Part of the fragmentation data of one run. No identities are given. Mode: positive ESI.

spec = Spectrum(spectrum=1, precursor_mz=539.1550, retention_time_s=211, mz_array=[110.060, 185.044, 195.055, 214.189, 226.139, 241.194, 252.121, 263.114, 317.046, 352.219, 377.210, 387.062, 392.218, 413.125, 429.138, 432.280, 440.076, 446.067, 466.199, 495.253, 496.186, 522.268], intensity_array=[52, 58, 71, 69, 54, 100, 77, 54, 69, 85, 54, 69, 83, 77, 77, 65, 85, 96, 56, 60, 54, 56])

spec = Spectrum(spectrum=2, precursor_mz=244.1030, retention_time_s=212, mz_array=[91.053, 91.060, 98.098, 119.048, 119.055, 129.069, 142.078, 142.089, 144.052, 144.059, 152.064, 157.098, 164.054, 166.079, 167.084, 167.092, 169.067, 170.071, 185.097, 195.086, 198.075, 213.091], intensity_array=[23, 39, 17, 98, 48, 16, 23, 13, 11, 13, 12, 13, 12, 13, 31, 54, 15, 11, 67, 47, 12, 100])

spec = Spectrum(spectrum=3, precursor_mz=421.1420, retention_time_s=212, mz_array=[151.088, 153.095, 191.065, 192.036, 213.076, 230.988, 271.095, 275.126, 293.136, 299.019, 305.170, 307.087, 319.138, 363.155, 363.173, 375.242, 392.201, 393.249, 394.233, 394.264, 395.231, 404.195], intensity_array=[9, 5, 5, 6, 6, 5, 5, 6, 5, 5, 6, 5, 9, 18, 12, 100, 5, 66, 40, 6, 9, 5])

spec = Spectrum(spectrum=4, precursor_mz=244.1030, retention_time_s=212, mz_array=[79.054, 79.058, 91.053, 91.058, 107.056, 119.048, 119.054, 131.053, 141.078, 142.071, 144.059, 145.047, 157.066, 166.080, 167.086, 170.073, 181.074, 185.094, 185.108, 195.083, 195.100, 213.093], intensity_array=[16, 29, 28, 83, 24, 100, 96, 18, 39, 16, 22, 20, 45, 20, 53, 41, 17, 88, 22, 62, 19, 89])

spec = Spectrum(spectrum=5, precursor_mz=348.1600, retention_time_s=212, mz_array=[100.077, 107.041, 113.068, 120.080, 126.095, 147.101, 162.065, 185.897, 192.076, 198.041, 201.119, 204.098, 205.119, 209.096, 220.118, 237.100, 242.077, 246.985, 265.086, 265.176, 266.133, 286.185], intensity_array=[33, 27, 28, 27, 27, 33, 27, 33, 28, 28, 28, 47, 27, 54, 32, 39, 35, 43, 47, 100, 60, 36])

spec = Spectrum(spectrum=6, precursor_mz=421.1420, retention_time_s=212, mz_array=[281.160, 319.145, 345.154, 363.167, 375.239, 376.227, 376.255, 377.240, 393.224, 393.249, 394.233, 394.258, 395.237], intensity_array=[5, 12, 5, 16, 100, 8, 12, 5, 10, 7, 49, 13, 4])

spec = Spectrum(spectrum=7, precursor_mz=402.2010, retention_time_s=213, mz_array=[89.060, 103.032, 103.040, 103.047, 121.085, 123.061, 133.086, 167.079, 175.085, 194.149, 204.249, 229.090, 231.234, 237.154, 240.076, 247.866, 286.125, 287.148, 288.161, 293.107, 339.114, 386.106], intensity_array=[90, 35, 82, 23, 31, 22, 100, 23, 27, 17, 38, 28, 23, 17, 17, 18, 30, 26, 23, 25, 19, 34])

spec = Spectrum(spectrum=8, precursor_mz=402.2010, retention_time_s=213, mz_array=[89.064, 98.064, 103.037, 103.044, 103.074, 114.094, 120.043, 133.088, 143.048, 147.066, 148.058, 175.100, 186.126, 210.129, 217.126, 249.723, 258.089, 264.094, 275.089, 284.113, 321.126, 385.146], intensity_array=[88, 44, 100, 56, 23, 24, 16, 58, 21, 39, 30, 18, 20, 21, 26, 36, 23, 18, 29, 20, 21, 26])

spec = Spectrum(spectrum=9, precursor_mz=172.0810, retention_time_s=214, mz_array=[71.934, 89.945, 91.051, 91.058, 94.070, 103.058, 105.075, 115.053, 116.058, 116.068, 117.054, 127.064, 128.066, 130.064, 131.075, 131.094, 132.086, 143.061, 156.085, 157.088, 158.086, 170.096], intensity_array=[32, 11, 18, 11, 9, 7, 8, 14, 27, 11, 15, 15, 16, 16, 19, 10, 20, 8, 36, 100, 37, 9])

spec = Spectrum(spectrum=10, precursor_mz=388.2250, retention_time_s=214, mz_array=[87.040, 89.061, 98.035, 110.098, 114.089, 119.073, 133.085, 133.097, 134.099, 146.066, 178.116, 194.076, 207.067, 214.085, 229.045, 241.104, 264.119, 270.168, 271.114, 272.120, 310.082, 329.009], intensity_array=[7, 73, 5, 7, 7, 6, 100, 20, 5, 5, 6, 5, 7, 6, 8, 6, 6, 9, 9, 10, 5, 7])

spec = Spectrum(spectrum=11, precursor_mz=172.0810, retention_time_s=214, mz_array=[89.941, 91.055, 112.958, 115.054, 116.061, 117.055, 117.062, 118.061, 127.056, 128.062, 129.068, 130.069, 130.074, 131.073, 131.084, 132.080, 141.052, 144.080, 154.074, 156.081, 157.089, 158.088], intensity_array=[11, 21, 15, 44, 22, 27, 27, 6, 8, 10, 11, 6, 6, 8, 25, 9, 6, 6, 8, 18, 100, 24])

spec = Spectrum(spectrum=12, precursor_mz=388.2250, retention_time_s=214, mz_array=[84.084, 89.059, 89.068, 90.067, 133.088, 150.061, 176.071, 176.107, 177.111, 242.002, 243.159, 244.151, 266.148, 267.977, 327.154, 332.095, 342.176, 345.151, 353.987, 370.172, 371.180, 388.230], intensity_array=[6, 100, 33, 9, 98, 7, 5, 6, 25, 6, 6, 7, 5, 6, 7, 6, 7, 7, 9, 8, 9, 16])

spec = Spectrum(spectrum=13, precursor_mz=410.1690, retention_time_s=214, mz_array=[84.082, 112.108, 144.098, 145.102, 169.054, 177.052, 210.127, 219.956, 237.162, 253.102, 261.080, 277.100, 285.101, 309.178, 310.121, 311.127, 321.199, 323.064, 349.204, 352.146, 365.088, 367.231], intensity_array=[100, 19, 22, 20, 14, 22, 15, 14, 15, 43, 18, 13, 15, 14, 25, 15, 13, 22, 30, 24, 17, 28])

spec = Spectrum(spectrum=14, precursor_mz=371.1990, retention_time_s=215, mz_array=[87.045, 89.061, 90.066, 96.082, 100.076, 100.111, 114.093, 114.103, 120.081, 133.086, 179.044, 182.150, 206.093, 206.120, 210.148, 226.142, 227.177, 228.161, 228.175, 245.193, 309.160, 353.202], intensity_array=[7, 71, 15, 7, 9, 6, 100, 15, 6, 36, 6, 6, 6, 6, 68, 6, 14, 81, 10, 9, 6, 7])

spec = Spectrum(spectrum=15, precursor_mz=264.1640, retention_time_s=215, mz_array=[58.070, 69.042, 69.046, 86.066, 91.055, 92.055, 121.030, 132.088, 139.933, 149.026, 151.117, 151.123, 157.973, 166.054, 172.134, 172.141, 181.100, 182.093, 183.078, 183.111, 183.119, 219.111], intensity_array=[9, 21, 17, 20, 100, 11, 9, 15, 13, 19, 11, 26, 9, 11, 23, 14, 10, 10, 13, 29, 40, 12])

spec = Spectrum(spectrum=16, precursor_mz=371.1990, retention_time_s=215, mz_array=[87.047, 89.061, 100.115, 107.995, 111.043, 114.092, 128.068, 133.088, 180.033, 209.120, 210.149, 210.163, 214.077, 226.145, 227.168, 227.182, 228.160, 228.172, 245.185, 264.185, 281.180, 290.087], intensity_array=[6, 100, 7, 4, 9, 100, 9, 48, 4, 5, 63, 13, 5, 7, 8, 5, 54, 28, 10, 6, 4, 11])

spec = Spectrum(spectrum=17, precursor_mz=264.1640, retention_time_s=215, mz_array=[69.049, 69.054, 91.051, 91.056, 95.088, 98.097, 106.064, 120.095, 133.911, 148.046, 149.027, 166.058, 172.132, 172.141, 174.141, 177.091, 183.111, 185.082, 214.165, 218.159, 219.117, 247.181], intensity_array=[15, 11, 52, 100, 13, 18, 15, 15, 11, 16, 20, 20, 59, 17, 12, 13, 79, 15, 18, 17, 15, 11])

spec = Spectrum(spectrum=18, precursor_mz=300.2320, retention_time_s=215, mz_array=[69.047, 100.113, 101.114, 113.102, 114.095, 115.995, 117.134, 117.139, 119.092, 125.068, 138.127, 141.089, 142.126, 145.101, 153.094, 166.118, 166.128, 200.072, 201.065, 203.091, 265.226, 283.241], intensity_array=[11, 100, 9, 9, 9, 9, 9, 23, 13, 8, 21, 15, 10, 9, 9, 20, 10, 11, 9, 10, 34, 16])

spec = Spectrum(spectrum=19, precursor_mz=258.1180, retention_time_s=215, mz_array=[91.059, 93.074, 107.052, 119.044, 119.051, 120.055, 129.071, 136.053, 166.072, 167.085, 169.066, 170.067, 170.076, 185.096, 185.105, 186.102, 195.049, 195.084, 196.092, 198.067, 213.091, 227.077], intensity_array=[14, 10, 22, 12, 55, 11, 10, 9, 15, 17, 16, 11, 9, 17, 15, 10, 13, 21, 10, 23, 100, 9])

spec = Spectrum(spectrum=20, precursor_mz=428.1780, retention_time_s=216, mz_array=[104.107, 125.002, 125.009, 184.074, 216.069], intensity_array=[20, 10, 5, 100, 4])

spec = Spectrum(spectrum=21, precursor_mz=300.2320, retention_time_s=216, mz_array=[77.046, 100.112, 116.000, 123.081, 136.083, 137.100, 152.135, 154.128, 159.154, 166.135, 172.137, 172.947, 184.140, 199.068, 200.133, 201.066, 209.142, 217.084, 219.081, 219.122, 242.062, 265.231], intensity_array=[21, 100, 14, 16, 10, 11, 10, 17, 19, 17, 14, 16, 12, 13, 10, 27, 12, 12, 14, 13, 10, 18])

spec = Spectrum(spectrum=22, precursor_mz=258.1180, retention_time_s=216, mz_array=[91.057, 115.048, 115.074, 119.049, 120.055, 123.101, 135.041, 152.058, 152.068, 157.099, 161.083, 165.073, 167.085, 167.092, 170.073, 170.080, 185.096, 196.082, 199.080, 213.092, 214.101, 240.141], intensity_array=[10, 8, 8, 48, 12, 14, 18, 8, 7, 11, 8, 21, 33, 9, 8, 9, 50, 12, 8, 100, 13, 8])

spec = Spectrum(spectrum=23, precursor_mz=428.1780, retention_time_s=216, mz_array=[104.107, 104.114, 139.049, 184.075, 232.086, 258.111, 366.162], intensity_array=[37, 12, 6, 100, 4, 4, 4])

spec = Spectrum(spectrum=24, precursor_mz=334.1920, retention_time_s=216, mz_array=[125.100, 129.044, 166.056, 167.062, 171.105, 215.128, 215.137, 216.132, 235.020, 253.039], intensity_array=[4, 5, 11, 4, 5, 100, 28, 11, 5, 4])

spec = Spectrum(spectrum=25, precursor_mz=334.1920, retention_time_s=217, mz_array=[83.088, 91.058, 139.061, 145.065, 154.097, 166.052, 167.055, 184.068, 207.110, 215.128, 219.121, 220.063, 225.040, 236.095, 240.965, 253.041, 253.120, 259.131, 296.126, 316.198, 319.152, 334.190], intensity_array=[5, 6, 11, 5, 7, 16, 12, 7, 11, 100, 6, 7, 5, 8, 12, 13, 13, 6, 7, 9, 9, 10])

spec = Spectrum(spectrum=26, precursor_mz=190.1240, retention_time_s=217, mz_array=[68.061, 89.039, 93.049, 93.063, 106.051, 108.083, 108.091, 119.066, 120.998, 121.034, 131.085, 133.063, 136.104, 144.050, 145.059, 146.097, 148.108, 155.086, 157.087, 172.049, 172.082, 175.045], intensity_array=[5, 13, 5, 4, 10, 100, 16, 4, 5, 4, 11, 5, 6, 5, 12, 9, 5, 7, 5, 5, 7, 7])

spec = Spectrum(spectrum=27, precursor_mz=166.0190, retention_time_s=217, mz_array=[69.045, 77.042, 79.056, 81.060, 81.070, 83.974, 84.960, 91.064, 106.066, 109.051, 109.057, 110.059, 113.038, 113.047, 125.010, 133.078, 139.043, 139.051], intensity_array=[23, 6, 7, 9, 5, 4, 100, 9, 4, 22, 11, 7, 5, 5, 5, 4, 5, 6])

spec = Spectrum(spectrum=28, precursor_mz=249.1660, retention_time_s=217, mz_array=[69.045, 151.123, 167.118, 168.121], intensity_array=[54, 44, 100, 6])

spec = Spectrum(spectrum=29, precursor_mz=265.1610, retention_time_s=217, mz_array=[69.045, 69.050, 83.088, 91.056, 92.058, 107.062, 117.032, 133.041, 135.088, 147.052, 149.024, 151.045, 151.127, 166.059, 176.115, 183.113, 183.124, 184.118, 207.103, 220.191, 247.111, 248.115], intensity_array=[12, 6, 9, 12, 6, 7, 9, 6, 6, 7, 6, 6, 34, 6, 7, 100, 17, 9, 6, 6, 6, 6])

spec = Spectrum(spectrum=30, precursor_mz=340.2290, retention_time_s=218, mz_array=[96.082, 113.106, 114.092, 118.066, 166.056, 166.118, 181.964, 182.098, 185.086, 209.168, 210.160, 210.169, 226.197, 227.178, 228.178, 267.162, 280.152, 299.072, 307.155, 322.247, 322.262, 323.258], intensity_array=[26, 11, 35, 7, 5, 5, 5, 5, 5, 100, 6, 10, 9, 24, 9, 8, 5, 6, 6, 17, 8, 17])

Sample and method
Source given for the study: cover crops
Preparation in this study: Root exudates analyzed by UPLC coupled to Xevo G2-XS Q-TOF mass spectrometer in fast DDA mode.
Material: root exudate
Project: CoverCrop RootExudates LCMS/MS DDA
